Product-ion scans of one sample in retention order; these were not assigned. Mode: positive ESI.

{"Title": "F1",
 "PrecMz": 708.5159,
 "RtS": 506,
 "ions": [[176.0467, 5], [439.1992, 14], [440.2115, 6], [495.2625, 75], [496.2655, 27], [497.2700, 5], [551.3278, 100], [552.3278, 41], [553.3336, 11], [607.3907, 89], [608.3942, 37], [609.3954, 9], [663.4537, 58], [664.4573, 35], [665.4610, 13], [705.5164, 5], [706.4880, 4], [708.5148, 4]]}

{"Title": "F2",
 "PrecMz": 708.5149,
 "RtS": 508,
 "ions": [[176.0465, 6], [439.1984, 17], [440.2009, 3], [495.2623, 69], [496.2681, 26], [497.2775, 4], [551.3273, 100], [552.3330, 34], [553.3309, 8], [607.3914, 80], [608.3975, 49], [609.3964, 6], [663.4534, 72], [664.4576, 37], [665.4699, 8], [705.5125, 5], [708.5190, 5]]}

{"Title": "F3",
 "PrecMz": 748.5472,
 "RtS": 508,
 "ions": [[86.0683, 100], [88.0848, 8], [176.0089, 6], [176.0460, 12], [252.9523, 5], [269.9788, 5], [495.2576, 6], [551.3349, 12], [607.3936, 17], [663.4564, 10], [685.4393, 7], [686.4454, 5], [687.4480, 4]]}

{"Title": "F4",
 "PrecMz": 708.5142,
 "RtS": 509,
 "ions": [[383.1319, 4], [439.1987, 16], [440.2061, 3], [495.2629, 98], [496.2663, 26], [497.2737, 7], [551.3289, 93], [552.3301, 39], [553.3340, 6], [607.3889, 100], [608.3938, 50], [609.4003, 7], [663.4556, 74], [664.4581, 43], [665.4597, 9], [708.5090, 4]]}

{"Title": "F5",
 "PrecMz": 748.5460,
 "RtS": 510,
 "ions": [[86.0673, 100], [87.0717, 9], [88.0783, 4], [176.0126, 4], [176.0436, 3], [184.9597, 4], [192.9902, 3], [495.2651, 9], [496.2755, 3], [551.3229, 13], [607.3925, 14], [608.3930, 6], [663.4578, 16], [685.4473, 6], [686.4404, 4], [746.4377, 5]]}

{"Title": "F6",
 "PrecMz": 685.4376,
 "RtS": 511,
 "ions": [[683.4362, 3], [685.4376, 100]]}

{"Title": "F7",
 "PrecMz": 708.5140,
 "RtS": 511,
 "ions": [[439.1994, 16], [440.2003, 4], [495.2626, 86], [496.2655, 23], [497.2708, 4], [551.3268, 91], [552.3320, 41], [553.3320, 9], [607.3895, 100], [608.3957, 44], [609.3980, 9], [663.4543, 68], [664.4595, 42], [665.4594, 10]]}

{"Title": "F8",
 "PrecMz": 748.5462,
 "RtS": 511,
 "ions": [[86.0675, 100], [87.0725, 7], [88.0843, 3], [162.0306, 4], [176.0473, 6], [495.2646, 5], [551.3261, 19], [607.3885, 19], [608.3908, 5], [663.4477, 5], [664.4574, 4], [685.4396, 11], [686.4513, 3]]}

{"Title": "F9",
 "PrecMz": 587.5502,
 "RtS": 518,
 "ions": [[132.9637, 3], [133.9957, 3], [137.0587, 3], [162.0308, 6], [176.0468, 10], [184.9625, 11], [242.9245, 4], [271.0926, 3], [324.0287, 4], [346.9578, 3], [351.1870, 3], [437.2030, 3], [587.5461, 100]]}

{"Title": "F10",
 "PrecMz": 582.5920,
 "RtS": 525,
 "ions": [[133.9954, 3], [162.0325, 4], [176.0456, 11], [184.9636, 5], [281.2830, 23], [282.2675, 100], [283.2710, 24], [299.2943, 37], [300.2975, 10], [537.5337, 18], [538.5308, 9], [539.5448, 4], [579.3436, 3]]}

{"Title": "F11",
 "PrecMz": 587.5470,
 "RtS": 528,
 "ions": [[133.9953, 5], [158.9426, 3], [162.0258, 5], [176.0448, 8], [184.9601, 11], [191.0096, 3], [193.0647, 3], [283.2672, 2], [321.1578, 2], [346.9617, 2], [459.3300, 3], [585.2900, 2], [585.4573, 2], [587.5474, 100]]}

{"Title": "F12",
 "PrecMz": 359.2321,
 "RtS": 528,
 "ions": [[133.9959, 5], [158.9442, 5], [162.0292, 5], [164.9917, 5], [176.0441, 6], [184.9624, 10], [189.0306, 5], [192.9894, 7], [359.2322, 100]]}

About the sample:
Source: Trametes versicolor
Mass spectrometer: impact HD
Material: mushroom fruiting body tissue
Setting: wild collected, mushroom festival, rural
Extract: methanol
Study: Mount Pisgah Mushrooms 2019 Samples
